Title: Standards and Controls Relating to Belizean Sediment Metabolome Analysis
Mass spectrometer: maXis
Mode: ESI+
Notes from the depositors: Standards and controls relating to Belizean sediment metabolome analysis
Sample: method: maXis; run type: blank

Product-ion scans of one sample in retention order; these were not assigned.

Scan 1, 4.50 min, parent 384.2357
[80.0506] 1805
[89.0579] 10000
[102.0662] 2327
[133.0854] 7915
[142.0895] 1423
[155.0983] 4548
[164.1001] 1042
[168.1033] 2847
[177.1125] 6772
[199.1224] 1146
[221.1391] 6040
[258.0024] 1111
[259.9850] 1007
[265.1605] 1528
[266.1751] 1354
[272.1345] 1042
[303.8841] 1077
[328.2032] 1146
[334.1798] 1180
[367.0124] 1215
[373.7110] 1215
[384.2352] 1459

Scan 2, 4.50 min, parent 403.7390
[80.0538] 1436
[89.0595] 4641
[133.0833] 6938
[134.0886] 2393
[143.0069] 1483
[155.0972] 1818
[166.0889] 5552
[177.1112] 4641
[178.1157] 1531
[188.1006] 2632
[199.1268] 4497
[210.1124] 3635
[217.1089] 3254
[221.1378] 3972
[243.1598] 2917
[309.1890] 3589
[357.0756] 1578
[362.7226] 1675
[384.2529] 1388
[393.2557] 2776
[395.2263] 10000
[395.7356] 5835

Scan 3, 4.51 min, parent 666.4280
[89.0577] 2000
[103.0777] 861
[125.0263] 465
[133.0691] 465
[134.0861] 930
[147.1108] 744
[177.1108] 698
[183.0841] 605
[196.8972] 721
[255.0929] 419
[265.1445] 419
[309.1956] 907
[310.1974] 558
[329.9154] 535
[329.9640] 674
[358.0523] 581
[363.1522] 512
[631.5708] 907
[649.3040] 558
[649.3948] 1930
[660.7249] 442
[666.4272] 10000

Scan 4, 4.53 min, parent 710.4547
[89.0517] 802
[99.0412] 562
[103.0739] 641
[104.0750] 641
[206.1126] 562
[221.1368] 562
[265.1627] 535
[266.0758] 989
[333.9487] 535
[387.8904] 588
[438.3837] 909
[441.2567] 749
[456.8794] 535
[490.3765] 562
[495.9030] 615
[545.0499] 562
[579.0096] 829
[608.0665] 802
[693.4307] 1096
[694.4974] 749
[695.4313] 641
[710.4572] 10000

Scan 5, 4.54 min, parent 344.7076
[126.0444] 2086
[144.0746] 8160
[145.9726] 2024
[148.0553] 2270
[151.0839] 2454
[163.0719] 10000
[166.0867] 4111
[173.0973] 3006
[175.0771] 2024
[177.0870] 4663
[177.1066] 3803
[188.1156] 2024
[195.1063] 1901
[210.1137] 2393
[232.1275] 1963
[233.0689] 2209
[239.1271] 5891
[270.1348] 1963
[292.1825] 2639
[315.1754] 3191
[322.1617] 4171
[336.1961] 4663

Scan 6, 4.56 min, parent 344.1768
[89.0573] 5410
[103.0780] 2849
[133.0806] 1449
[151.0816] 1498
[162.0095] 1401
[163.0701] 7969
[173.0963] 2319
[177.0843] 2416
[181.0379] 1305
[188.0993] 2947
[195.1073] 1449
[205.0397] 1305
[239.1275] 1981
[254.1321] 2271
[283.1452] 1545
[284.1694] 1594
[304.8946] 1305
[315.1895] 1498
[322.1721] 1787
[333.7234] 1981
[336.1987] 4639
[344.1793] 10000

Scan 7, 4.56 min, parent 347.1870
[80.0530] 1490
[89.0583] 643
[133.0894] 977
[147.0985] 1722
[163.0715] 2365
[177.0886] 2417
[178.0749] 668
[193.0852] 617
[207.0961] 1028
[210.9725] 565
[213.0523] 617
[221.1278] 643
[239.1248] 1182
[240.1085] 565
[269.1214] 951
[284.1472] 617
[292.9563] 643
[315.1851] 1105
[327.1979] 540
[333.1844] 540
[336.6936] 1337
[347.1846] 10000

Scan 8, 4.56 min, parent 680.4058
[89.0604] 997
[133.0846] 2272
[147.1031] 637
[161.0800] 720
[206.0950] 693
[219.1232] 665
[221.1311] 665
[293.1469] 776
[309.1824] 942
[338.9841] 1329
[436.3635] 665
[476.0217] 720
[497.4482] 859
[530.5454] 748
[597.9653] 748
[604.9783] 803
[635.3876] 1219
[643.3027] 720
[663.3765] 1718
[677.1628] 748
[677.9583] 748
[680.4060] 10000

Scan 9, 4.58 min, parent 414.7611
[80.0522] 2571
[87.0427] 2477
[89.0578] 10000
[111.0699] 898
[133.0829] 5698
[166.0891] 2136
[177.1090] 4922
[188.0996] 3560
[199.1205] 2632
[208.1273] 1022
[210.1111] 2354
[221.1411] 2354
[243.1523] 2849
[254.1405] 929
[265.1592] 2074
[283.1736] 1393
[309.1944] 959
[313.9002] 991
[351.1107] 1083
[406.2474] 4551
[406.7561] 1672
[413.2260] 1146

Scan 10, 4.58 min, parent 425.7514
[89.0575] 6030
[124.0783] 2267
[133.0841] 5464
[177.1102] 6924
[188.1001] 2874
[199.1280] 2227
[221.1363] 1620
[232.1280] 4089
[243.1488] 5103
[254.1394] 1781
[265.1579] 1458
[276.1563] 7085
[283.1715] 1863
[287.1768] 1620
[294.9631] 1417
[394.2017] 1538
[406.2458] 3887
[406.7515] 3320
[414.7574] 3240
[417.2394] 10000
[417.7426] 4250
[418.7348] 1620

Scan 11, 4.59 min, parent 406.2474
[80.0578] 1219
[89.0588] 9878
[102.0705] 1057
[124.0840] 2195
[131.0672] 1830
[133.0844] 10000
[146.1039] 1057
[155.0989] 3740
[176.9600] 1057
[177.1078] 3984
[221.1375] 4106
[221.1782] 1138
[244.0595] 1179
[265.1611] 2886
[266.1734] 1951
[309.1870] 1057
[353.2053] 1219
[355.7250] 1097
[379.0033] 1138
[384.2461] 1057
[402.2195] 1423
[406.2479] 2114

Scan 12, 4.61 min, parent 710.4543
[89.0577] 1090
[103.0743] 1193
[133.0843] 1993
[147.1015] 579
[259.0797] 630
[282.0410] 409
[283.1563] 375
[294.9706] 460
[342.2192] 460
[404.1188] 460
[404.1850] 392
[508.3176] 409
[524.7207] 426
[529.3176] 409
[547.9783] 528
[616.8835] 426
[650.3836] 358
[693.4163] 784
[693.5010] 648
[694.4248] 1141
[695.4258] 494
[710.4554] 10000

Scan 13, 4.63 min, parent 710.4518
[89.0577] 517
[103.0743] 447
[104.0784] 111
[133.0838] 778
[147.0995] 382
[177.1115] 236
[191.1247] 111
[219.1266] 114
[221.1421] 168
[235.1472] 87
[265.1513] 141
[293.1593] 89
[398.7127] 108
[455.4847] 95
[472.9916] 92
[480.2577] 92
[693.4247] 1427
[694.4222] 374
[695.4351] 122
[707.3992] 111
[708.4032] 100
[710.4542] 10000

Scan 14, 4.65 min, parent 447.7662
[89.0580] 5908
[133.0858] 4387
[175.0949] 1970
[177.1085] 3135
[188.1042] 2119
[199.1303] 1493
[210.1131] 3850
[221.1396] 3015
[232.1285] 2837
[243.1485] 1164
[254.1418] 2150
[276.1577] 2598
[317.7019] 1164
[379.8594] 1224
[414.0257] 1313
[428.2617] 4866
[428.7753] 2299
[437.2668] 3582
[439.2526] 10000
[439.7491] 3643
[440.2525] 1582
[447.7666] 4568

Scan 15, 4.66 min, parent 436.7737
[89.0584] 6958
[133.0840] 10000
[155.0971] 1912
[168.1045] 1097
[177.1111] 6646
[179.1250] 941
[188.1001] 1442
[199.1235] 2947
[210.1133] 972
[221.1375] 1317
[230.1578] 1505
[232.1268] 1191
[243.1526] 1097
[254.1360] 1066
[265.1631] 1755
[276.1499] 941
[287.1735] 2289
[309.1949] 1630
[353.2502] 972
[428.2750] 1536
[428.7682] 1849
[435.2289] 3323

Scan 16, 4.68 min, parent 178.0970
[97.1028] 791
[98.0603] 791
[109.0281] 1202
[125.1014] 918
[133.0100] 1108
[150.0167] 538
[162.0895] 696
[171.9849] 570
[178.0968] 10000

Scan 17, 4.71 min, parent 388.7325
[80.0518] 1405
[89.0560] 5742
[103.0729] 4629
[133.0833] 2852
[134.0888] 2067
[151.0931] 1281
[166.0888] 1488
[177.1138] 1984
[188.0992] 1901
[209.0762] 1364
[217.1208] 2686
[221.1499] 1901
[228.1510] 2561
[239.1346] 1736
[254.1280] 2025
[254.1544] 3389
[255.0267] 1694
[341.0653] 1322
[366.1874] 1198
[380.2219] 10000
[380.7205] 1901
[388.7325] 2356

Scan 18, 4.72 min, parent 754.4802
[89.0586] 1667
[103.0742] 410
[117.0860] 146
[132.0724] 136
[133.0857] 575
[134.0847] 166
[147.0983] 839
[164.0836] 136
[177.1098] 424
[203.0636] 146
[221.1376] 410
[326.2088] 180
[355.8249] 156
[397.2310] 190
[405.0317] 146
[580.9625] 151
[737.4554] 1677
[738.4576] 531
[739.4568] 273
[751.4426] 171
[752.4443] 175
[754.4822] 10000

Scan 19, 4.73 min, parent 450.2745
[80.0528] 2185
[87.0474] 1748
[89.0579] 9370
[124.0787] 1796
[133.0842] 10000
[155.0988] 6650
[164.1047] 2281
[167.0899] 1456
[177.1094] 3738
[199.1284] 5972
[214.1062] 1165
[221.1188] 1699
[221.1428] 4370
[225.0727] 1262
[265.1630] 1116
[340.1213] 1165
[386.9077] 1165
[399.2003] 1359
[399.9996] 1650
[412.0975] 1699
[417.2549] 1554
[439.8019] 1165

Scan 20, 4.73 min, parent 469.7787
[89.0579] 5029
[133.0834] 5493
[144.0762] 2438
[155.1044] 1049
[166.0869] 2222
[177.1143] 4443
[210.1147] 1389
[210.1352] 1080
[221.1331] 1759
[243.1519] 1019
[254.1360] 1204
[373.2128] 1080
[417.2364] 1666
[417.7386] 1235
[439.2595] 1729
[447.3547] 1080
[458.7900] 5649
[461.2686] 10000
[461.7649] 4167
[462.2659] 1573
[467.3093] 1204
[469.7744] 4260

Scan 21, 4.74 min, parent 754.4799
[87.0414] 217
[89.0580] 1171
[103.0728] 708
[205.1142] 188
[209.1356] 195
[223.1583] 173
[279.1812] 188
[325.0149] 238
[339.9771] 173
[352.0082] 260
[397.2430] 181
[498.8691] 173
[590.5630] 195
[622.9555] 217
[656.3045] 188
[697.6584] 181
[737.4584] 947
[738.4590] 781
[751.2100] 181
[751.4388] 238
[752.4365] 282
[754.4800] 10000

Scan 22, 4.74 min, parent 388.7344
[125.0322] 2084
[133.0817] 3472
[134.0850] 2361
[139.0729] 1805
[155.0974] 2014
[166.0884] 2430
[173.0868] 1875
[175.0938] 2014
[177.0951] 2084
[188.1120] 2222
[201.9444] 2291
[217.1206] 2361
[246.1204] 2778
[247.0873] 2430
[345.0359] 2222
[368.1610] 2291
[373.2105] 2014
[378.2433] 2014
[380.2220] 10000
[380.7186] 2639
[386.2517] 2222
[387.2078] 2014

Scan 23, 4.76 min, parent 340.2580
[83.0832] 245
[100.1116] 718
[111.0387] 273
[112.0437] 236
[182.1522] 945
[184.1810] 309
[209.0156] 273
[210.1505] 627
[211.1502] 563
[213.1749] 836
[227.1769] 527
[228.1657] 218
[228.9395] 227
[276.7266] 2461
[277.0990] 336
[277.2267] 1453
[278.2319] 227
[311.9127] 245
[326.2765] 372
[331.2519] 754
[331.7559] 418
[340.2582] 10000

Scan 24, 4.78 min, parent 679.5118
[126.0839] 720
[182.1539] 1053
[209.1630] 1136
[210.1238] 942
[210.1476] 1302
[221.1213] 693
[228.1349] 803
[252.0928] 693
[258.1865] 665
[326.2460] 803
[326.2699] 665
[337.2257] 914
[365.1669] 693
[385.8889] 748
[435.3324] 969
[471.6687] 886
[552.4256] 969
[586.0740] 831
[620.9763] 720
[657.9614] 776
[661.5213] 776
[679.5061] 10000

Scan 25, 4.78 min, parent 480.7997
[89.0602] 6729
[102.0646] 1231
[133.0839] 5435
[166.0738] 1802
[175.0945] 1201
[177.1086] 10000
[178.1198] 1351
[188.1017] 3694
[189.1048] 1231
[199.1234] 5586
[210.1147] 1862
[221.1367] 3994
[243.1522] 3723
[254.1389] 5376
[265.1613] 1982
[276.1565] 1231
[295.6883] 1351
[309.1912] 1351
[431.7350] 1171
[472.2776] 2764
[479.2520] 1921
[480.7961] 2974

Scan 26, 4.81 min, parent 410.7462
[89.0584] 10000
[103.0741] 9170
[104.0775] 3036
[133.0831] 9524
[134.0865] 2262
[147.0962] 4762
[151.0920] 2321
[155.1032] 2083
[166.0894] 2976
[186.9901] 2619
[191.1238] 2202
[221.1320] 2619
[239.1384] 2321
[243.1517] 3095
[252.1680] 2440
[254.1449] 3333
[261.1447] 4286
[399.7621] 5180
[400.2598] 8993
[400.7440] 4286
[402.2347] 7027
[403.2310] 6190

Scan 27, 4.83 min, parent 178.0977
[79.0542] 699
[109.0275] 608
[112.0701] 669
[120.9921] 547
[134.0585] 547
[142.1217] 1155
[143.0597] 881
[146.9961] 760
[153.0066] 729
[171.0039] 577
[178.0982] 10000

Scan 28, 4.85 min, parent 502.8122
[87.0444] 1671
[89.0577] 8467
[102.0672] 1260
[133.0842] 10000
[134.0879] 1343
[144.0754] 1260
[166.0886] 4575
[168.1068] 1425
[177.1137] 5698
[188.1065] 1616
[199.1218] 3752
[210.1141] 3152
[221.1365] 5591
[243.1459] 2686
[254.1390] 2329
[265.1624] 2164
[276.1543] 2192
[461.7605] 1343
[494.2938] 2520
[494.8065] 2849
[501.2545] 1726
[502.8172] 6577

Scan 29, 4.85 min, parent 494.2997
[80.0521] 1965
[89.0574] 10000
[117.0899] 1544
[133.0862] 9546
[144.0748] 1719
[155.1010] 4106
[177.1120] 9546
[195.1251] 1368
[199.1229] 4456
[221.1372] 1965
[243.1565] 4492
[265.1601] 4912
[267.9189] 1123
[287.1814] 1123
[309.1899] 1088
[353.2183] 1333
[375.2228] 1158
[459.1707] 1123
[484.8300] 1088
[485.2955] 1088
[489.2741] 1158
[494.2962] 3438

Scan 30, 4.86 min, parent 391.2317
[80.0529] 762
[89.0582] 1523
[133.0856] 736
[155.0962] 584
[162.1047] 685
[177.0869] 10000
[200.1071] 635
[207.0973] 9570
[214.0439] 635
[219.0523] 584
[260.0663] 660
[265.1623] 635
[283.1490] 8223
[284.1604] 1599
[301.1808] 609
[329.1807] 1396
[359.1981] 2107
[375.0989] 635
[377.2138] 1294
[379.1686] 1041
[389.1985] 837
[389.2495] 710

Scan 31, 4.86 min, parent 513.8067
[89.0590] 4094
[133.0857] 5908
[144.0728] 1676
[155.0976] 1346
[177.1096] 2720
[178.1151] 1154
[188.1015] 1813
[210.1157] 1951
[221.1443] 1923
[254.1421] 3242
[265.1551] 1428
[374.0227] 1154
[494.3026] 3269
[494.8046] 1951
[502.8153] 5850
[503.3103] 2390
[503.8163] 1208
[505.2888] 10000
[505.7880] 5688
[506.2995] 2720
[511.3268] 2610
[511.8280] 1786

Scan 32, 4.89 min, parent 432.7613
[87.0427] 2549
[89.0582] 4837
[102.0643] 3203
[103.0740] 6931
[133.0860] 10000
[148.1049] 4185
[166.0850] 2812
[173.0923] 4576
[175.0864] 2484
[177.1161] 3333
[188.1053] 4054
[217.1250] 6275
[221.1407] 6536
[232.1291] 3400
[239.1419] 6667
[269.0135] 2418
[274.1861] 2418
[421.7703] 7062
[422.4980] 3072
[422.7737] 6931
[424.2478] 8370
[424.7477] 4380

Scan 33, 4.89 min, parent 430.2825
[89.0560] 2335
[103.0741] 3940
[133.0825] 4233
[144.0699] 3870
[147.0983] 3140
[191.1127] 2920
[195.1091] 4014
[210.1216] 3723
[218.0920] 2263
[254.1496] 5400
[265.1643] 2554
[276.1513] 2773
[283.0793] 3066
[295.6830] 2554
[367.1660] 4600
[397.9863] 2335
[402.1141] 2847
[417.2404] 5986
[421.7794] 2482
[423.8125] 2700
[424.2444] 10000
[430.2849] 3140

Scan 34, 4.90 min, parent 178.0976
[82.0264] 927
[94.8995] 518
[114.1075] 899
[125.0961] 436
[134.0905] 599
[159.0804] 654
[178.0976] 10000

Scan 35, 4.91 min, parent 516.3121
[89.0599] 6372
[102.0647] 1338
[124.0786] 1088
[133.0846] 10000
[134.0894] 1043
[155.1009] 2856
[168.1091] 771
[177.1096] 5308
[199.1235] 4285
[221.1410] 3401
[228.9595] 771
[243.1506] 3083
[263.1514] 930
[265.1621] 3447
[302.1010] 1043
[309.1941] 1202
[315.9566] 793
[450.2748] 952
[485.3108] 703
[505.2939] 1565
[505.7919] 726
[514.3155] 793

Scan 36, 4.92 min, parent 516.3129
[89.0573] 5229
[102.0662] 1692
[124.0773] 2206
[133.0490] 931
[133.0841] 10000
[134.0876] 2357
[155.0977] 3157
[164.1019] 837
[177.1095] 8174
[178.1110] 1216
[199.1239] 4373
[210.1146] 989
[219.1224] 1426
[221.1364] 6162
[222.1449] 1331
[243.1504] 1083
[265.1624] 1920
[274.2393] 779
[283.1743] 1008
[287.1739] 875
[362.2194] 760
[395.2250] 817

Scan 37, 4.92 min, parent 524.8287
[89.0608] 10000
[117.0905] 1500
[133.0843] 5649
[134.0893] 1949
[144.0763] 2100
[166.0907] 2300
[175.0942] 2000
[177.1088] 4150
[199.1447] 1600
[221.1364] 3049
[232.1258] 2250
[243.1498] 3501
[254.1404] 1750
[265.1600] 3000
[309.1785] 1550
[347.1848] 1650
[353.2157] 1550
[505.2922] 2800
[516.3133] 4600
[516.8120] 1600
[516.8542] 1899
[524.8361] 1899

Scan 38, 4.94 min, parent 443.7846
[89.0575] 10000
[102.0664] 1276
[103.0731] 6133
[104.0493] 1440
[133.0841] 4404
[147.0995] 3499
[151.0718] 1564
[168.1076] 2428
[175.0919] 2386
[177.1109] 6870
[178.1138] 2058
[188.1024] 1482
[195.1098] 3169
[217.1088] 1317
[221.1346] 3291
[243.1504] 1317
[265.1605] 2922
[283.1620] 1522
[300.9884] 1564
[301.0651] 1440
[318.7021] 1357
[397.2414] 1357

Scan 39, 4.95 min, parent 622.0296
[172.9755] 815
[229.9587] 886
[241.9392] 851
[245.9347] 993
[250.8337] 1135
[252.9999] 922
[280.9523] 1454
[286.9601] 1028
[311.9521] 1915
[321.9684] 922
[327.0870] 1099
[351.9511] 1064
[415.9698] 1489
[428.7823] 851
[496.8779] 1028
[539.9980] 1383
[558.0038] 1348
[598.1229] 993
[613.8851] 1241
[615.3463] 993
[620.5034] 958
[622.0311] 10000

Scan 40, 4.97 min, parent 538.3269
[87.0412] 1166
[89.0579] 5322
[90.0637] 740
[102.0662] 2433
[133.0844] 7793
[134.0890] 583
[144.0772] 711
[146.0945] 853
[155.1007] 1550
[168.1056] 811
[177.1110] 10000
[190.1162] 882
[199.1244] 3840
[221.1368] 4751
[243.1496] 1807
[265.1612] 1906
[266.1640] 697
[353.2169] 1522
[494.2959] 797
[498.4929] 2390
[507.4992] 1010
[536.8256] 598

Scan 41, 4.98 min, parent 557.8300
[87.0458] 1263
[89.0403] 798
[89.0568] 2284
[133.0850] 5034
[166.0912] 998
[177.1115] 4368
[210.1050] 1331
[254.1430] 2793
[274.1746] 1131
[276.1538] 2151
[320.1931] 1663
[344.2210] 909
[472.0728] 820
[546.8350] 7852
[547.3424] 3660
[547.8376] 1774
[549.3140] 4502
[549.8290] 2373
[550.3184] 1752
[555.3534] 4502
[555.8639] 1508
[557.8294] 10000

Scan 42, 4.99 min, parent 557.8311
[89.0339] 2630
[89.0587] 10000
[133.0826] 9319
[147.0651] 3757
[173.0787] 2480
[177.1097] 9846
[202.9180] 2781
[203.1286] 3081
[210.1187] 6993
[215.1228] 2480
[221.1375] 5487
[243.1419] 3683
[276.1505] 2480
[283.1476] 3757
[315.1757] 3308
[546.8377] 6690
[547.3401] 8419
[549.3229] 6839
[549.8245] 2781
[550.3231] 2480
[555.3466] 5790
[555.8560] 7068

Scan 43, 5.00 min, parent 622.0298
[133.0872] 777
[168.0006] 912
[177.1179] 912
[192.1011] 777
[205.9526] 845
[230.1551] 1284
[245.9311] 811
[255.0813] 946
[262.9559] 777
[288.9352] 1047
[310.0156] 811
[349.9378] 1115
[370.9517] 777
[466.8603] 1081
[501.3869] 777
[538.5007] 1014
[598.5208] 980
[602.0343] 980
[604.3014] 845
[604.3633] 1047
[612.8854] 946
[622.0267] 10000

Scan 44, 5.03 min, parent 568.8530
[80.0521] 1635
[87.0446] 2212
[89.0608] 4038
[124.0808] 2788
[133.0831] 10000
[134.0860] 2500
[144.0756] 4136
[166.0665] 1635
[166.0882] 2837
[177.1095] 7021
[178.1182] 1394
[188.1007] 4231
[207.0986] 2260
[221.1368] 3220
[230.1548] 1443
[232.1299] 4280
[332.8412] 1635
[428.9511] 1394
[546.8524] 1538
[560.8349] 1682
[565.8230] 1635
[568.8583] 4470

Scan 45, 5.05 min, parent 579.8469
[87.0426] 911
[89.0599] 3645
[133.0860] 3379
[155.0988] 911
[177.1108] 2311
[219.1270] 1067
[221.1341] 1644
[232.1518] 1555
[243.1563] 1022
[254.1458] 1844
[265.1629] 933
[287.1718] 1022
[298.1715] 889
[320.6880] 1267
[371.2272] 1000
[568.8567] 3088
[569.3575] 2156
[571.3236] 3689
[571.8337] 3601
[577.3632] 3354
[577.8700] 1978
[579.8441] 10000

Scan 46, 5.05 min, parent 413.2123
[113.0578] 1037
[140.9820] 815
[173.0792] 1074
[182.0447] 1000
[205.0545] 1407
[207.0633] 778
[211.0636] 630
[223.1532] 778
[252.0832] 704
[267.0841] 630
[275.0415] 630
[280.9398] 741
[299.1314] 852
[301.9650] 593
[330.1826] 852
[331.1372] 926
[334.8726] 963
[338.1964] 667
[363.0907] 963
[381.1902] 1111
[395.2188] 963
[413.2115] 10000

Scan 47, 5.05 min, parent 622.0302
[124.0732] 939
[133.0851] 2181
[189.9937] 1040
[221.1383] 1443
[228.9037] 973
[236.9096] 839
[245.9421] 1611
[255.0226] 772
[268.9232] 1006
[269.9407] 1644
[285.9499] 772
[288.9341] 772
[297.0042] 839
[329.9506] 806
[400.4400] 1208
[414.1413] 1141
[473.0548] 806
[482.2478] 1208
[558.0188] 1744
[613.3958] 1141
[615.3622] 1410
[622.0332] 10000

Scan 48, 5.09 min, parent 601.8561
[80.0500] 1846
[87.0415] 1051
[89.0566] 4358
[133.0858] 6050
[166.0906] 1077
[177.1138] 1794
[254.1414] 1846
[265.1764] 1666
[276.1628] 1333
[298.1650] 974
[361.7296] 1102
[397.2446] 1179
[535.4619] 1025
[582.3452] 1230
[590.8651] 7075
[591.3792] 5205
[591.8740] 2333
[593.3451] 5845
[593.8466] 3896
[599.3864] 5229
[599.8807] 5386
[601.8572] 10000

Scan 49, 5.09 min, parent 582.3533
[80.0518] 1980
[87.0391] 990
[89.0577] 9761
[120.0795] 1126
[124.0788] 1843
[131.0662] 1194
[133.0840] 9419
[142.0920] 990
[175.1019] 3379
[177.1112] 10000
[178.1179] 1092
[199.1238] 4915
[221.1389] 4539
[239.1489] 956
[243.1508] 3481
[256.1674] 1399
[287.1755] 1570
[294.6805] 1024
[320.1832] 1126
[327.1956] 1024
[428.0669] 922
[582.3567] 3174

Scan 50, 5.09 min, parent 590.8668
[80.0556] 1082
[81.0567] 984
[89.0580] 8394
[102.0629] 1672
[117.0881] 1935
[133.0843] 10000
[166.0903] 1147
[166.1095] 1082
[177.1125] 6426
[195.0955] 1016
[199.1225] 1016
[221.1475] 1573
[222.1485] 1246
[232.1399] 1213
[239.1644] 1311
[252.1601] 1049
[265.1630] 1770
[283.1533] 984
[317.7040] 1672
[582.3380] 1115
[582.8574] 2164
[590.8668] 4263

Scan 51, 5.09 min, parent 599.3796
[89.0571] 8730
[111.0702] 1643
[124.0795] 2019
[133.0840] 2583
[166.0918] 1831
[177.1092] 3098
[188.1018] 3052
[210.1026] 2019
[221.1331] 3005
[232.1232] 2347
[254.1466] 2347
[265.1589] 2065
[298.1891] 1783
[523.2653] 1643
[582.3550] 3850
[582.8636] 2771
[590.8605] 7183
[591.3686] 6479
[593.3385] 6899
[593.8578] 2253
[597.7762] 1643
[599.3844] 10000

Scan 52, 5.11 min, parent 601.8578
[89.0595] 6738
[133.0821] 2595
[166.0896] 1674
[177.1136] 1632
[188.1006] 2260
[208.1445] 1674
[209.1257] 1465
[210.1068] 1422
[232.1345] 2343
[233.0665] 1255
[254.1457] 1465
[298.1670] 1171
[305.1561] 1130
[361.7273] 1339
[362.8676] 1171
[422.0804] 1298
[424.8315] 1339
[593.3438] 3179
[593.8387] 2343
[599.3841] 5566
[599.8872] 3013
[601.8559] 10000

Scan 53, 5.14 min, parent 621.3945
[80.0538] 2900
[89.0575] 3118
[133.0832] 8833
[144.0774] 1904
[166.0909] 1775
[177.1121] 3333
[275.0632] 1991
[283.1648] 2078
[311.9452] 1646
[321.1225] 1385
[349.9686] 1818
[351.1960] 1385
[441.9879] 1472
[475.9947] 1904
[590.8616] 1602
[612.8796] 9004
[613.3780] 7188
[614.3827] 1646
[615.3661] 5151
[615.8566] 2642
[616.3620] 1688
[621.4003] 10000

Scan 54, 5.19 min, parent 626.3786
[89.0568] 3669
[90.0629] 851
[102.0661] 984
[133.0839] 10000
[134.0873] 1117
[155.0983] 2021
[175.0987] 931
[177.1107] 9414
[190.1211] 1011
[199.1247] 4468
[208.1291] 1037
[210.1118] 984
[221.1424] 2313
[243.1481] 2952
[259.1051] 931
[265.1665] 4097
[287.1757] 3511
[544.5198] 1064
[593.5676] 878
[623.0190] 1304
[623.8669] 1011
[624.3778] 1037

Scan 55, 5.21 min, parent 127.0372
[84.9596] 1481
[94.0177] 939
[102.9691] 1300
[108.0410] 830
[109.0278] 2058
[112.0276] 1516
[115.0303] 1047
[127.0362] 10000

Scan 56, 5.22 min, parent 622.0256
[91.0745] 724
[133.0845] 812
[145.0438] 1072
[155.0951] 754
[166.0989] 754
[168.1179] 870
[177.0862] 1044
[267.9372] 956
[276.1564] 870
[290.9238] 754
[331.9522] 754
[433.9164] 898
[445.4875] 782
[492.4834] 928
[495.9874] 1218
[539.9715] 782
[540.0128] 1276
[562.5997] 754
[604.3849] 754
[612.8810] 1102
[618.7991] 812
[622.0294] 10000

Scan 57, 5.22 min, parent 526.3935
[89.0586] 1597
[124.0801] 1555
[133.0868] 1428
[141.9590] 1218
[147.0984] 1050
[175.0977] 924
[177.1087] 1681
[221.1387] 1344
[258.1453] 1387
[269.1106] 1261
[287.1828] 1428
[332.2658] 924
[353.1966] 1093
[376.2793] 966
[376.3057] 2101
[401.9964] 966
[441.1246] 966
[451.1827] 2227
[519.0143] 966
[521.6176] 1050
[523.2681] 1428
[526.3958] 10000

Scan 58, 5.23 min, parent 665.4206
[89.0554] 3201
[131.0647] 756
[133.0843] 1528
[177.1129] 2554
[196.1522] 612
[207.0632] 701
[221.1405] 1205
[243.1544] 971
[276.1602] 863
[339.7242] 612
[348.1579] 648
[416.1102] 629
[521.0943] 720
[544.1353] 684
[580.5027] 629
[648.4229] 845
[656.9047] 2734
[657.4025] 1726
[659.3824] 2681
[659.8770] 1925
[660.3647] 648
[665.4152] 10000

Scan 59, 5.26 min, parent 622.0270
[80.0535] 786
[89.0619] 849
[155.0199] 1163
[181.9843] 755
[274.8905] 755
[287.9433] 818
[311.0312] 944
[327.9647] 912
[344.9802] 723
[351.9536] 723
[394.9637] 849
[413.2119] 1383
[414.1451] 723
[418.9517] 755
[432.3653] 755
[473.3061] 723
[494.0349] 912
[534.8867] 723
[539.9965] 1006
[581.2362] 881
[592.5257] 755
[622.0305] 10000

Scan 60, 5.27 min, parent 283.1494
[177.0867] 10000
[178.0907] 821
[207.0977] 3943
[208.1006] 971
[283.1492] 1292

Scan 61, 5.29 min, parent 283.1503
[81.0679] 668
[119.9605] 421
[131.9984] 569
[137.0863] 520
[139.0045] 817
[171.1357] 569
[177.0541] 594
[177.0880] 8662
[178.0920] 668
[178.9843] 544
[188.9120] 668
[201.1094] 743
[206.0788] 495
[207.0595] 693
[207.0976] 10000
[208.0978] 718
[210.1264] 767
[243.0805] 544
[253.1417] 792
[273.0783] 693
[281.2788] 470

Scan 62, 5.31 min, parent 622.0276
[121.0143] 1038
[133.0864] 944
[177.0882] 991
[177.1116] 1273
[186.8885] 1273
[222.9581] 1462
[265.1655] 1415
[284.9789] 896
[296.8639] 991
[329.9451] 1273
[333.0130] 1038
[399.1629] 1132
[429.1723] 944
[430.9321] 1179
[466.7210] 1226
[529.4694] 1556
[533.5009] 1132
[558.9637] 1321
[571.0392] 991
[582.4750] 1604
[619.3397] 1038
[622.0294] 10000

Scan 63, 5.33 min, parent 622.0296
[146.0906] 861
[260.0963] 944
[270.9197] 750
[270.9837] 750
[315.1395] 806
[331.9499] 944
[339.0190] 750
[352.2514] 806
[359.1636] 1166
[360.3788] 944
[393.9678] 1000
[434.0203] 833
[466.8581] 722
[477.9845] 1139
[510.4907] 861
[535.9276] 972
[540.0282] 1389
[544.9289] 750
[558.0209] 750
[586.6616] 750
[613.8977] 695
[622.0283] 10000
